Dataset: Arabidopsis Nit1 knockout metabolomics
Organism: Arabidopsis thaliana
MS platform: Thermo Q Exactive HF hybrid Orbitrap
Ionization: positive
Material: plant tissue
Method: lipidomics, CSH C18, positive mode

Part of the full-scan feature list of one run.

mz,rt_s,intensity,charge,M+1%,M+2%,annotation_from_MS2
149.0236,572,3.8e7,-,-,-,C8H5O3+
722.7188,573,4.2e7,1,56,16,C50H92NO+
687.6816,573,6.8e6,1,51,15,C50H87+
727.6739,573,5.6e6,1,55,14,
1016.8449,575,5.7e6,1,74,30,
149.0236,581,3.6e7,-,-,-,C8H5O3+
870.7561,581,2.3e7,1,60,19,TG 52:5; C55H96O6 [M+NH4]+
896.7716,581,1.5e7,1,71,25,TG 54:6; C57H98O6 [M+NH4]+
875.7113,581,8.2e6,1,59,20,
901.7269,581,5.4e6,1,61,21,C57H98NaO6+
149.0236,586,3.5e7,-,-,-,C8H5O3+
149.0236,588,3.7e7,-,-,-,C8H5O3+
922.7873,588,6.8e6,1,69,21,TG 56:7; C59H100O6 [M+NH4]+
149.0236,591,3.7e7,-,-,-,C8H5O3+
852.7972,591,3.4e7,1,65,22,
690.6199,595,3.5e7,1,53,13,
395.3678,595,2.3e7,1,34,6,
695.5752,595,1.2e7,1,50,14,
409.3834,596,6.8e7,1,33,5,C30H49+
704.6355,596,5.5e7,1,50,14,C48H82NO2+
149.0236,596,4.3e7,1,9,-,C8H5O3+
709.5907,596,2.4e7,1,52,15,
301.1415,601,9.4e6,1,19,2,
872.7717,602,1.4e7,1,61,20,
877.7269,602,5.8e6,1,61,21,
898.7873,605,1.2e7,1,66,-,TG 54:5; C57H100O6 [M+NH4]+
834.7138,605,7.2e6,1,68,19,
149.0236,605,3.6e7,-,-,-,C8H5O3+
704.6354,606,1.1e7,1,54,14,C48H82NO2+
409.3834,606,1.1e7,1,32,6,C30H49+
678.6197,606,2.8e7,1,52,14,
423.3990,607,5.1e7,1,32,5,C31H51+
718.6511,607,4.2e7,1,54,14,C49H84NO2+
383.3677,607,2.1e7,1,30,4,C28H47+
683.5750,607,7.1e6,1,47,13,
723.6063,607,1.7e7,1,54,-,
1014.8290,607,5.7e6,1,74,31,
924.8029,609,1.9e7,1,68,24,TG 56:6; C59H102O6 [M+NH4]+
929.7583,609,6.6e6,1,60,20,C59H102NaO6+
149.0236,609,4.0e7,-,-,-,C8H5O3+
301.1414,612,6.7e6,1,19,2,
149.0236,613,3.6e7,1,8,-,C8H5O3+
790.7813,614,6.7e6,1,60,19,
149.0235,617,3.3e7,-,-,-,C8H5O3+
697.5904,618,5.2e7,1,49,13,
692.6355,619,2.0e8,1,52,14,C47H82NO2+
397.3833,619,1.7e8,1,32,5,
545.5089,619,6.8e6,1,41,9,
395.3678,619,1.6e7,1,35,-,C29H47+
840.7603,619,1.0e7,1,63,24,
409.3833,622,6.6e7,1,32,5,C30H49+
149.0235,622,4.9e7,1,9,-,C8H5O3+
706.6508,622,2.7e7,1,53,15,C48H84NO2+
711.6062,622,1.5e7,1,52,14,
848.7715,624,6.6e6,1,58,18,TG 50:2; C53H98O6 [M+NH4]+
874.7872,625,9.6e6,1,64,22,
301.1414,626,7.8e6,1,17,3,
149.0236,628,3.8e7,-,-,-,C8H5O3+
706.6509,630,8.9e6,1,49,14,C48H84NO2+
931.7737,630,7.1e6,1,63,23,C59H104O6 [M+Na]+
926.8185,630,2.7e7,1,65,21,TG 56:5; C59H104O6 [M+NH4]+
409.3834,630,1.6e7,1,31,5,C30H49+
900.8028,630,1.2e7,1,64,23,
423.3990,631,4.7e7,1,35,5,C31H51+
383.3677,631,2.2e7,1,32,5,C28H47+
720.6667,631,2.1e7,1,54,14,C49H86NO2+
680.6353,631,1.7e7,1,51,14,
725.6219,632,1.1e7,1,54,15,C49H82NaO2+
149.0235,633,4.1e7,-,-,-,C8H5O3+
301.1414,636,8.4e6,-,-,-,
842.7762,640,8.8e6,1,67,22,
149.0235,641,4.4e7,-,-,-,C8H5O3+
397.3834,642,2.2e8,1,32,5,
694.6511,642,1.8e8,1,51,13,C47H80O2 [M+NH4]+
699.6061,642,3.6e7,1,52,14,
545.5090,642,1.1e7,1,44,12,
149.0236,645,4.1e7,-,-,-,C8H5O3+
880.7917,646,6.2e6,1,74,25,
992.8443,646,5.4e6,1,75,28,
902.8185,649,1.4e7,1,61,21,TG 54:3; C57H104O6 [M+NH4]+
928.8342,649,1.2e7,1,72,23,TG 56:4; C59H106O6 [M+NH4]+
149.0236,652,4.0e7,-,-,-,C8H5O3+
149.0236,654,4.1e7,1,9,-,C8H5O3+
149.0236,657,4.0e7,-,-,-,C8H5O3+
869.8343,657,2.4e7,1,62,17,
874.7895,657,8.0e6,1,57,17,
908.8233,659,1.2e7,1,72,-,
149.0236,661,4.8e7,1,9,-,C8H5O3+
545.5091,663,1.2e7,1,44,9,
818.7765,663,1.2e7,1,61,21,
823.7317,663,5.4e6,1,58,20,
908.8233,666,6.2e6,1,69,28,
545.5090,669,7.9e6,1,42,-,
948.8545,670,1.8e7,1,74,29,
930.8498,671,9.1e6,1,66,21,
956.8655,671,9.5e6,1,68,24,TG 58:4; C61H110O6 [M+NH4]+
149.0236,672,4.3e7,-,-,-,C8H5O3+
911.8424,676,8.6e6,1,38,-,
910.8390,677,1.3e7,-,-,-,
367.3364,677,1.0e7,1,28,-,
149.0236,678,5.2e7,1,9,-,C8H5O3+
301.1414,682,1.1e7,-,-,-,
898.8389,682,1.2e7,1,75,22,
910.8388,684,6.0e6,-,-,-,
149.0236,684,4.0e7,-,-,-,C8H5O3+
149.0235,686,4.5e7,-,-,-,C8H5O3+
976.8861,689,7.6e7,1,75,29,
981.8412,689,9.2e6,1,68,31,
681.6346,689,5.7e6,1,51,16,
149.0235,693,4.2e7,1,9,-,C8H5O3+
149.0235,695,5.5e7,-,-,-,C8H5O3+
886.8386,696,1.1e7,1,70,-,
1016.9173,698,5.6e6,1,79,30,
369.3521,699,9.3e8,1,30,4,C27H45+
726.7043,699,4.5e7,-,-,-,
729.6529,699,2.3e7,1,56,-,
161.1326,699,5.9e6,-,-,-,C12H17+
1076.0157,699,1.1e7,-,-,-,
724.6980,701,3.0e8,1,55,-,CE 22:1; C49H86O2 [M+NH4]+
1077.0194,701,9.1e6,-,-,-,
727.7074,701,8.5e6,1,15,-,
369.3247,701,7.2e6,1,31,-,
243.2110,701,5.9e6,1,17,-,C18H27+
149.0235,703,4.8e7,-,-,-,C8H5O3+
926.8701,705,1.3e7,1,71,27,
886.8388,705,6.4e6,1,63,23,
979.9050,705,4.6e7,1,38,10,
983.8569,705,7.3e6,1,74,28,
681.6345,705,6.5e6,1,54,14,
978.9018,706,6.1e7,-,-,-,
914.8702,709,1.3e7,1,70,24,
149.0236,710,6.0e7,1,8,-,C8H5O3+
301.1414,710,1.0e7,1,18,2,
966.9018,710,6.4e6,1,74,26,
1044.9489,713,3.1e7,1,78,33,
149.0236,717,6.0e7,1,9,-,C8H5O3+
980.9171,717,2.9e7,1,76,29,
681.6345,717,1.0e7,1,56,18,
954.9016,718,8.8e7,1,74,27,
916.8854,718,2.0e7,1,68,24,
959.8567,718,6.3e6,1,73,22,
994.9329,721,5.6e6,1,78,31,
1046.9645,722,3.4e7,1,79,32,
149.0236,724,6.1e7,-,-,-,C8H5O3+
1008.9486,725,1.2e7,1,76,32,
982.9329,725,1.7e7,1,70,-,
892.8857,725,1.5e7,1,69,24,
942.9015,725,1.3e7,1,68,25,
1165.8269,726,6.6e6,2,124,-,
1048.9799,727,9.2e6,1,82,30,
1022.9645,727,2.9e7,1,80,31,
984.9478,728,1.1e7,1,73,29,
149.0236,729,6.2e7,-,-,-,C8H5O3+
970.9330,730,1.2e7,1,70,26,
1010.9645,730,1.1e7,1,76,32,
1050.9958,732,6.5e6,1,84,39,
149.0236,732,5.6e7,-,-,-,C8H5O3+
960.9485,732,6.6e6,1,72,21,
149.0236,735,5.9e7,-,-,-,C8H5O3+
1067.0273,738,8.1e6,1,80,33,
150.0269,738,6.8e6,-,-,-,
1095.0585,740,7.1e6,1,85,32,
369.3521,742,1.1e8,1,30,4,C27H45+
149.0236,742,7.4e7,-,-,-,C8H5O3+
1045.0063,742,3.4e7,1,79,33,
366.2645,742,1.2e7,1,25,3,C21H36NO4+
1027.9801,742,7.9e6,1,82,30,
478.3899,742,6.4e6,1,29,8,
392.2882,742,5.8e6,-,-,-,
659.6348,742,5.6e6,1,43,12,
158.0273,744,1.6e7,-,-,-,
149.0236,747,7.6e7,1,8,-,C8H5O3+
279.1595,751,1.2e8,1,18,-,
391.2849,751,2.3e7,-,-,-,
205.0863,751,2.1e7,-,-,-,C12H13O3+
149.0236,757,6.8e7,-,-,-,C8H5O3+
130.1593,761,5.3e7,1,0,-,C8H20N+
301.1416,761,1.9e7,1,17,2,
228.1054,761,7.6e6,1,8,4,C11H18NO2S+
226.9519,762,7.2e6,1,3,-,
186.0585,763,4.1e7,1,7,3,
158.0273,765,1.0e7,-,-,-,
158.0273,767,1.3e7,-,-,-,
